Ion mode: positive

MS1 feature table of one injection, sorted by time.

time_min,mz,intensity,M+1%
5.14,793.157,1.0e1,-
5.14,117.933,6.1e0,-
5.15,141.962,4.9e1,-
5.15,111.986,2.7e1,-
5.16,772.222,7.6e1,34
5.16,111.023,4.5e1,-
5.16,126.967,8.1e0,-
5.17,802.256,4.2e1,-
5.18,639.209,6.0e1,-
5.18,128.957,5.9e1,-
5.18,535.114,6.2e0,-
5.19,550.242,4.4e1,-
5.20,111.523,8.1e0,-
5.23,787.224,1.7e1,-
5.24,105.031,4.2e1,-
5.24,159.970,1.4e1,-
5.24,163.105,4.1e0,-
5.25,186.960,4.4e1,-
5.25,110.023,2.0e1,-
5.25,841.236,6.1e0,-
5.26,891.197,7.6e1,-
5.26,158.010,6.1e0,-
5.27,141.965,4.5e1,-
5.27,843.183,1.6e1,-
5.28,509.139,1.0e1,-
5.28,142.976,5.1e0,-
5.29,830.188,5.9e1,-
5.29,112.018,2.0e1,-
5.29,331.088,9.7e1,-
5.29,588.079,7.9e1,-
5.29,757.194,5.1e1,-
5.32,112.012,2.2e1,-
5.34,393.202,8.1e0,-
5.34,861.216,2.2e1,-
5.35,114.078,1.3e1,-
5.35,184.976,5.8e0,-
5.40,521.245,1.6e1,-
5.41,159.959,9.3e0,-
5.43,186.964,4.7e1,-
5.43,126.947,5.1e0,-
5.44,101.059,5.1e0,-
5.45,520.233,4.3e1,-
5.45,140.964,4.1e0,-
5.45,139.018,9.1e0,-
5.47,491.121,3.4e1,-
5.47,112.015,2.3e1,-
5.47,681.170,1.2e1,-
5.48,154.993,1.4e1,-
5.48,111.516,7.1e0,-
5.48,236.182,6.1e0,-
5.49,744.204,1.8e1,-
5.49,179.063,4.1e0,-
5.50,110.023,1.5e1,-
5.50,100.518,8.1e0,-
5.51,169.986,2.0e1,-
5.51,772.213,1.7e1,-
5.52,719.234,8.9e1,-
5.52,331.087,2.9e1,-
5.52,653.181,1.2e1,-
5.53,771.222,5.4e1,-
5.54,113.967,6.7e1,-
5.54,113.020,7.1e0,-
5.54,791.281,4.1e0,-
5.56,111.985,2.4e1,-
5.57,801.238,7.8e1,-
5.58,149.966,9.7e0,-
5.59,595.287,1.3e1,-
5.61,117.958,1.3e1,-
5.61,114.966,7.1e0,-
5.61,752.151,4.1e0,-
5.64,141.961,6.2e1,15
5.64,112.017,3.7e1,-
5.66,128.956,7.0e1,-
5.67,101.065,6.1e0,-
5.67,802.249,6.5e1,-
5.67,139.983,1.8e1,-
5.67,184.979,7.7e0,-
5.67,102.098,6.8e0,-
5.67,102.512,5.4e0,-
5.68,100.506,1.5e1,-
5.69,141.966,5.2e1,-
5.69,115.971,1.8e1,-
5.69,114.977,8.1e0,-
5.69,142.962,5.0e0,-
5.72,155.004,1.5e1,-
5.73,117.937,9.9e0,-
5.75,102.094,9.1e0,-
5.76,771.221,7.1e1,-
5.77,112.519,7.1e0,-
5.78,117.931,9.1e0,-
5.79,111.982,2.3e1,-
5.79,100.011,5.1e0,-
5.81,117.953,1.5e1,-
5.81,968.962,3.0e0,-
5.83,112.968,1.3e1,-
5.83,126.962,1.0e1,-
5.85,141.965,6.2e1,-
5.85,111.988,2.6e1,-
5.86,159.967,1.3e1,-
5.88,115.971,2.0e1,-
5.89,115.963,1.8e1,-
5.89,114.968,9.1e0,-
5.93,1705.381,8.3e1,-
5.94,171.998,1.6e1,-
5.94,1285.603,2.8e1,-
5.96,1137.400,1.9e1,-
5.96,241.886,1.0e1,-
5.98,128.953,6.1e1,-
5.98,110.020,1.8e1,-
6.02,113.964,7.2e1,-
6.02,112.959,1.5e1,-
6.02,139.982,1.4e1,-
6.03,1429.381,1.3e1,-
6.04,1478.314,8.1e0,-
6.05,126.963,1.2e1,-
6.05,1492.106,4.1e0,-
6.05,117.969,6.6e0,-
6.08,128.958,7.4e1,-
6.08,149.959,9.3e0,-
6.11,141.965,6.0e1,-
6.11,689.215,6.0e1,-
6.11,117.953,1.2e1,-
6.12,112.018,3.4e1,-
6.13,629.150,2.2e1,-
6.16,113.967,8.1e1,-
6.16,114.970,1.6e1,-
6.16,139.993,1.6e1,-
6.16,102.095,5.1e0,-
6.17,141.962,5.1e1,-
6.17,112.523,9.1e0,-
6.19,110.017,2.0e1,-
6.19,339.096,6.1e0,-
6.20,112.020,2.5e1,-
6.21,114.973,1.3e1,-
6.22,1209.803,5.1e0,-
6.23,115.076,1.6e1,-
6.24,171.995,1.7e1,-
6.26,319.210,4.1e0,-
6.26,137.994,4.1e0,-
6.27,141.000,6.1e0,-
6.27,113.026,5.1e0,-
6.27,527.156,5.1e0,-
6.28,159.962,8.1e0,-
6.29,103.513,3.0e0,-
6.30,129.944,4.1e0,-
6.32,112.958,1.4e1,-
6.32,165.992,7.1e0,-
6.32,303.894,7.1e0,-
6.33,113.967,6.9e1,-
6.33,186.962,6.0e1,-
6.33,139.994,1.8e1,-
6.33,112.516,8.7e0,-
6.33,139.035,7.1e0,-
6.34,129.962,4.1e0,-
6.35,128.953,6.8e1,-
6.36,111.524,9.1e0,-
6.38,111.986,3.4e1,-
6.38,155.000,2.3e1,-
6.38,117.957,9.2e0,-
6.38,1471.471,4.1e0,-
6.40,172.980,6.4e0,-
6.40,125.976,6.2e0,-
6.41,110.023,2.0e1,-
6.41,156.966,1.2e1,-
6.42,100.510,2.3e1,-
6.43,112.020,3.5e1,-
6.43,145.936,1.4e1,-
6.43,600.338,8.1e0,-
6.43,100.008,3.0e0,-
6.44,128.956,6.8e1,-
6.44,177.139,7.1e0,-
6.45,156.974,1.3e1,-
6.45,112.953,1.1e1,-
6.46,186.959,4.7e1,-
6.46,117.952,1.0e1,-
6.47,114.977,1.5e1,-
6.47,1464.895,4.1e0,-
6.49,182.983,2.0e1,-
6.49,113.966,7.7e1,-
6.49,405.123,1.4e1,-
6.49,669.200,6.1e0,-
6.50,149.956,9.3e0,-
6.50,141.008,9.1e0,-
6.50,131.978,8.9e0,-
6.51,110.020,2.0e1,-
6.52,199.994,8.1e0,-
6.53,114.975,1.5e1,-
6.54,128.958,7.4e1,-
6.55,151.949,7.1e0,-
6.56,124.968,4.1e0,-
6.57,1285.752,5.1e0,-
6.58,146.983,4.1e0,-
6.59,102.086,6.4e0,-
6.60,176.965,8.1e0,-
6.61,117.963,9.8e0,-
6.61,100.013,4.1e0,-
6.62,111.021,8.5e1,-
6.62,171.995,1.9e1,-
6.62,201.002,7.1e0,-
6.63,1704.634,4.1e0,-
